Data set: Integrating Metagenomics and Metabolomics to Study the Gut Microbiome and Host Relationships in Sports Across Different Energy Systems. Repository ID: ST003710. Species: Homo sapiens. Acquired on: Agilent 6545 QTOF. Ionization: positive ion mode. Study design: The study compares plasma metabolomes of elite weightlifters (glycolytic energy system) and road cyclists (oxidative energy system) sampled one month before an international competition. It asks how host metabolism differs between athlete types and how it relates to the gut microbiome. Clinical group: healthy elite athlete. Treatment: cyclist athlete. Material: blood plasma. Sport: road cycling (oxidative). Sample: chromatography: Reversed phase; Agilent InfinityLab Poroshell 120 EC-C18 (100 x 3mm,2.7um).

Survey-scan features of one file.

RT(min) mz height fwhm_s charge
9.48 1078.813 2.3e3 10 -
9.48 1073.054 2.1e3 5 -
9.48 1008.173 2.0e3 12 -
9.48 1071.499 2.0e3 11 -
9.48 966.726 2.0e3 8 -
9.48 1015.473 2.0e3 6 -
9.48 1090.378 1.9e3 9 2
9.48 1070.933 1.7e3 8 2
9.48 1072.685 1.5e3 11 -
9.48 1079.670 1.5e3 8 -
9.48 1078.750 1.4e3 11 -
9.48 1082.429 1.4e3 11 3
9.48 520.339 1.3e3 19 -
9.48 1089.058 1.2e3 11 -
9.48 1082.617 1.2e3 16 -
9.48 979.721 1.2e3 15 -
9.49 1015.944 5.3e3 11 1
9.49 1023.588 3.7e3 7 -
9.49 1071.186 3.6e3 8 -
9.49 1071.119 3.3e3 10 -
9.49 277.253 2.7e3 14 -
9.49 959.620 2.5e3 10 -
9.49 959.335 2.3e3 8 -
9.49 1016.064 2.3e3 10 -
9.49 1086.823 2.2e3 6 -
9.49 1072.872 2.0e3 10 -
9.49 1073.117 1.6e3 10 -
9.49 1019.181 1.4e3 10 -
9.49 1008.412 1.4e3 8 -
9.49 1015.415 1.3e3 15 -
9.49 1009.880 1.2e3 8 -
9.49 1071.755 1.2e3 6 -
9.51 1071.249 3.0e3 9 -
9.51 1071.061 2.9e3 9 2
9.51 1072.810 2.4e3 9 -
9.51 1072.936 1.8e3 10 -
9.51 87.924 1.6e3 13 -
9.51 1008.524 1.5e3 7 -
9.51 1080.812 1.2e3 7 -
9.51 1026.482 1.2e3 10 -
9.51 959.662 1.2e3 14 -
9.53 235.133 2.1e3 11 -
9.53 1070.995 1.9e3 13 -
9.53 966.836 1.7e3 9 -
9.53 1008.280 1.6e3 11 -
9.53 768.589 1.4e3 13 -
9.54 1023.364 2.2e3 3 -
9.54 1008.226 2.1e3 12 -
9.54 1023.547 2.0e3 6 -
9.56 214.253 1.9e3 6 -
9.58 415.321 1.9e3 3 -
9.58 102.054 1.3e3 8 -
9.58 116.975 1.3e3 11 -
9.58 93.984 1.2e3 51 -
9.59 316.285 3.1e3 4 -
9.59 447.311 3.0e3 5 -
9.59 316.322 1.8e3 7 -
9.61 1015.767 2.0e3 10 -
9.61 1023.348 1.2e3 14 -
9.64 358.296 8.7e3 4 1
9.64 105.034 5.2e3 4 -
9.64 272.259 1.9e3 5 -
9.66 1023.605 1.2e3 10 -
9.68 290.249 1.8e3 4 -
9.68 270.280 1.5e3 4 -
9.68 122.054 1.3e3 25 -
9.69 583.255 5.1e3 8 1
9.69 582.248 3.3e3 5 -
9.69 368.280 2.1e3 5 -
9.69 1087.385 2.0e3 4 -
9.69 118.943 1.2e3 12 -
9.71 370.296 3.4e3 5 -
9.71 209.155 1.6e3 7 -
9.76 414.321 1.7e3 6 -
9.76 1071.187 1.2e3 24 -
9.76 346.007 1.2e3 12 -
9.77 228.269 3.6e3 5 -
9.77 1087.274 1.2e3 5 -
9.79 623.344 5.7e3 4 1
9.79 1015.698 1.6e3 5 -
9.81 394.296 6.0e3 4 -
9.82 311.222 1.4e3 4 -
9.82 93.984 1.3e3 10 -
9.82 198.186 1.3e3 8 -
9.82 235.205 1.2e3 16 -
9.84 585.272 2.6e3 4 -
9.86 257.115 1.5e3 6 -
9.92 492.308 2.8e3 6 -
9.92 1079.251 1.7e3 8 -
9.94 268.264 7.8e3 4 1
9.94 371.327 5.8e3 4 1
9.94 394.295 4.3e3 4 -
9.94 316.353 2.6e3 12 1
9.94 393.309 1.5e3 6 -
9.94 316.371 1.3e3 9 -
9.94 243.006 1.3e3 13 -
9.94 199.112 1.2e3 4 -
9.96 129.055 6.3e3 4 -
9.96 105.070 6.3e3 5 -
9.96 851.397 6.0e3 4 -
